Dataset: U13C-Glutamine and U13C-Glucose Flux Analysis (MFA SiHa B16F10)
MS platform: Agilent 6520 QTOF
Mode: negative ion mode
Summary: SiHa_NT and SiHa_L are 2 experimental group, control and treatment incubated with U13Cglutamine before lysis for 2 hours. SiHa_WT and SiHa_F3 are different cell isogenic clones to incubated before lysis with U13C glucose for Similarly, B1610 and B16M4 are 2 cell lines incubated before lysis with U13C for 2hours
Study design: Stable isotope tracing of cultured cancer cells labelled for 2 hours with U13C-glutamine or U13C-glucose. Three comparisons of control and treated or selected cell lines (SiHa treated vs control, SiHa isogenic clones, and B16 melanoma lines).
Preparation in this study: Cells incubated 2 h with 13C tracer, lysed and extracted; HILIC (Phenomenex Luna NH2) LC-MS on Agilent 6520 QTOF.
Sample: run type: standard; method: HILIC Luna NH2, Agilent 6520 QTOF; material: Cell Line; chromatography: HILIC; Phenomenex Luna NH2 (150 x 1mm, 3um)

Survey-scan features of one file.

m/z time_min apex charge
421.235 9.44 1.1e3 -
268.089 9.44 9.9e2 -
211.067 9.45 1.7e3 -
465.296 9.45 1.7e3 -
325.021 9.45 1.6e3 -
385.210 9.45 1.4e3 -
304.064 9.45 9.7e2 -
634.176 9.47 1.3e3 -
258.927 9.47 1.0e3 -
550.249 9.47 1.0e3 -
176.045 9.49 2.5e3 -
339.193 9.49 1.6e3 -
493.308 9.49 1.6e3 -
309.996 9.49 1.5e3 -
458.232 9.49 1.4e3 -
573.237 9.49 1.3e3 -
373.052 9.49 1.2e3 -
617.348 9.49 1.1e3 -
311.998 9.49 1.1e3 -
291.104 9.50 1.4e3 -
585.340 9.50 1.1e3 -
337.203 9.50 1.1e3 -
258.921 9.50 1.0e3 -
597.257 9.50 1.0e3 -
294.178 9.50 9.5e2 -
525.297 9.52 1.8e3 -
299.131 9.52 1.4e3 -
489.281 9.52 1.0e3 -
895.982 9.52 9.7e2 -
256.235 9.52 9.5e2 -
465.293 9.54 1.5e3 -
552.218 9.54 1.0e3 -
523.325 9.55 1.5e3 -
335.906 9.55 1.2e3 -
439.115 9.55 1.1e3 -
349.201 9.55 1.0e3 -
691.981 9.55 9.4e2 -
429.213 9.57 1.8e3 -
451.939 9.57 1.0e3 -
332.999 9.57 9.5e2 -
227.896 9.59 1.5e3 -
220.066 9.59 1.3e3 -
339.885 9.59 1.0e3 -
353.138 9.59 9.8e2 -
551.772 9.59 9.4e2 -
538.318 9.60 9.4e2 -
429.204 9.62 1.6e3 -
339.124 9.62 1.6e3 -
443.093 9.62 1.0e3 -
844.950 9.64 2.0e3 -
499.305 9.64 1.7e3 -
539.313 9.64 1.3e3 -
373.870 9.64 1.3e3 -
385.216 9.64 1.2e3 -
479.283 9.64 1.1e3 -
547.232 9.64 1.1e3 -
405.978 9.64 9.4e2 -
345.079 9.65 1.5e3 -
484.298 9.65 1.2e3 -
249.040 9.65 1.2e3 -
285.048 9.67 2.1e3 -
347.015 9.67 1.1e3 -
529.283 9.67 1.0e3 -
297.155 9.69 2.4e3 -
227.894 9.69 1.7e3 -
496.310 9.69 1.3e3 -
309.993 9.69 1.3e3 -
486.265 9.69 1.1e3 -
338.842 9.69 1.1e3 -
384.850 9.69 1.1e3 -
494.967 9.69 9.7e2 -
617.329 9.69 9.4e2 -
291.101 9.70 1.5e3 -
509.312 9.70 1.5e3 -
279.166 9.70 1.4e3 -
330.012 9.70 1.3e3 -
416.821 9.70 1.2e3 -
258.075 9.70 1.2e3 -
631.211 9.70 1.1e3 -
408.283 9.72 2.0e3 -
467.298 9.72 1.7e3 -
581.369 9.72 1.7e3 -
425.285 9.72 1.4e3 -
384.844 9.72 1.2e3 -
394.901 9.72 1.1e3 -
244.987 9.72 1.1e3 -
196.992 9.72 9.8e2 -
623.206 9.74 2.2e3 1
379.254 9.74 1.9e3 -
345.084 9.74 1.6e3 -
323.867 9.74 1.6e3 -
338.896 9.74 1.2e3 -
499.300 9.75 1.7e3 -
189.932 9.75 1.3e3 -
652.181 9.75 1.2e3 -
565.312 9.75 1.1e3 -
355.857 9.75 1.1e3 -
606.184 9.75 1.0e3 -
254.019 9.75 9.5e2 -
311.166 9.77 1.7e3 -
